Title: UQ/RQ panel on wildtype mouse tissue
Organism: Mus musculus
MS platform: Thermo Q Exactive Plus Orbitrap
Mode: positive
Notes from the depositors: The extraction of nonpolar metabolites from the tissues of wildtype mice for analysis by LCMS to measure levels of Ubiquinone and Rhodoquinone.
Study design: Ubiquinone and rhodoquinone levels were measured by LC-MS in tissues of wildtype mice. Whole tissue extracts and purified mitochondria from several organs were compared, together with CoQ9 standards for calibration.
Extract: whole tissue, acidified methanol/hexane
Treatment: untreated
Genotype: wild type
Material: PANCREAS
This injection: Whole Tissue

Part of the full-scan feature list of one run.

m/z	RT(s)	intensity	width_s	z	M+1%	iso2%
736.574	678	2.6e4	1	-	-	-
813.692	678	3.9e4	9	-	-	-
846.459	678	1.9e4	1	-	-	-
911.555	678	1.5e4	1	-	-	-
856.457	678	1.4e4	2	-	-	-
736.563	679	2.5e4	1	-	-	-
771.514	679	3.2e4	9	-	-	-
832.469	679	2.4e4	1	-	-	-
805.473	679	1.7e4	2	-	-	-
830.474	679	2.0e4	2	-	-	-
802.633	679	1.6e4	4	-	-	-
841.446	679	1.5e4	9	-	-	-
878.587	680	2.4e4	3	-	-	-
882.510	680	1.7e4	8	-	-	-
862.554	680	2.9e4	4	-	-	-
828.507	680	1.7e4	1	-	-	-
848.457	680	2.5e4	3	-	-	-
803.463	680	1.6e4	2	-	-	-
813.692	680	3.8e4	3	-	-	-
851.466	680	2.6e4	13	-	-	-
839.644	680	2.0e4	2	-	-	-
820.463	680	1.6e4	5	-	-	-
757.554	680	1.4e4	3	-	-	-
832.473	681	2.1e4	2	-	-	-
797.541	681	1.8e4	2	-	-	-
785.596	681	2.0e4	3	-	-	-
750.319	681	1.9e4	2	-	-	-
822.458	681	1.7e4	2	-	-	-
757.015	681	1.5e4	1	-	-	-
941.486	681	1.9e4	2	-	-	-
863.554	681	1.4e4	7	-	-	-
939.473	681	1.6e4	7	-	-	-
848.467	682	1.7e4	3	-	-	-
861.536	682	2.1e4	10	-	-	-
877.577	682	1.8e4	1	-	-	-
756.552	682	3.6e4	14	-	-	-
779.566	682	2.6e4	4	-	-	-
814.530	682	1.9e4	1	-	-	-
832.458	682	1.8e4	2	-	-	-
780.573	683	1.5e4	1	-	-	-
815.684	683	2.8e4	1	-	-	-
835.510	683	1.6e4	1	-	-	-
835.496	683	2.2e4	3	-	-	-
907.534	683	2.1e4	12	-	-	-
832.475	683	1.7e4	2	-	-	-
800.563	683	1.9e4	10	-	-	-
862.541	683	2.0e4	2	-	-	-
805.480	683	1.7e4	6	-	-	-
803.462	683	1.5e4	3	-	-	-
731.594	684	1.7e4	7	-	-	-
796.545	684	2.5e4	7	-	-	-
851.475	684	1.9e4	1	-	-	-
806.454	684	1.7e4	4	-	-	-
828.496	684	2.1e4	3	-	-	-
827.485	684	1.4e4	4	-	-	-
839.532	685	3.8e4	1	-	-	-
820.462	685	1.6e4	4	-	-	-
832.460	685	1.9e4	3	1	54	-
878.566	685	1.8e4	1	-	-	-
815.685	685	2.6e4	1	-	-	-
736.576	685	2.4e4	2	-	-	-
730.565	685	2.5e4	2	-	-	-
911.560	685	1.7e4	9	-	-	-
852.490	686	1.4e4	2	-	-	-
720.579	686	1.9e4	4	-	-	-
780.463	686	1.7e4	3	-	-	-
806.443	686	1.8e4	2	-	-	-
779.567	687	2.5e4	1	-	-	-
720.596	687	2.0e4	1	-	-	-
806.458	688	1.4e4	3	-	-	-
732.570	688	1.4e4	2	-	-	-
832.470	688	1.5e4	2	-	-	-
